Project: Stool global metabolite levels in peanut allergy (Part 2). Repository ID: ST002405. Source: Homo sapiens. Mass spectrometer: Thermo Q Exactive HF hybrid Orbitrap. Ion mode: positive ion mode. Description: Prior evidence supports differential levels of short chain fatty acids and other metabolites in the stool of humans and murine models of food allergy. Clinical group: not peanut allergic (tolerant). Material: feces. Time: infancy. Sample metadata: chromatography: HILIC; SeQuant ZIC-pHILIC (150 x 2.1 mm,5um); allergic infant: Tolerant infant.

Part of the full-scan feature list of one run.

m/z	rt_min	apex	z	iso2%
314.2695	2.94	2.1e5	-	-
279.1588	2.94	2.1e5	-	-
129.0552	2.94	2.0e5	-	-
147.0657	2.94	1.8e5	-	-
368.2088	2.94	1.8e5	-	-
368.2057	2.94	1.8e5	-	-
534.3464	2.94	1.7e5	1	-
578.4071	2.94	1.7e5	1	-
273.2039	2.94	1.7e5	-	-
327.0096	2.94	1.6e5	-	-
312.2540	2.94	1.4e5	-	-
326.2106	2.94	1.3e5	-	-
394.2886	2.94	1.3e5	-	-
280.2347	2.94	1.2e5	-	-
311.2209	2.94	1.2e5	-	-
190.0503	2.94	9.4e4	-	-
351.1791	2.96	2.6e5	1	-
286.2382	2.96	2.2e5	-	-
279.1600	2.96	1.9e5	-	-
260.1934	2.96	1.7e5	-	-
327.0070	2.96	1.4e5	-	-
177.0551	2.99	7.2e5	-	-
267.1229	2.99	6.1e5	1	-
105.0704	2.99	4.8e5	-	-
149.0238	2.99	4.6e5	-	-
121.0652	2.99	1.9e5	-	-
109.1017	2.99	1.1e5	-	-
394.1497	2.99	9.4e4	-	-
313.2383	3.01	6.1e5	1	-
210.1354	3.01	5.4e5	-	-
246.0986	3.01	4.5e5	-	-
316.1378	3.01	3.7e5	1	-
317.2679	3.01	2.8e5	-	-
236.1133	3.01	2.1e5	-	-
312.1608	3.01	1.6e5	-	-
329.0061	3.01	1.5e5	-	-
330.1160	3.01	1.5e5	-	-
270.1864	3.01	1.5e5	-	-
601.3791	3.01	1.3e5	-	-
165.0915	3.01	1.3e5	-	-
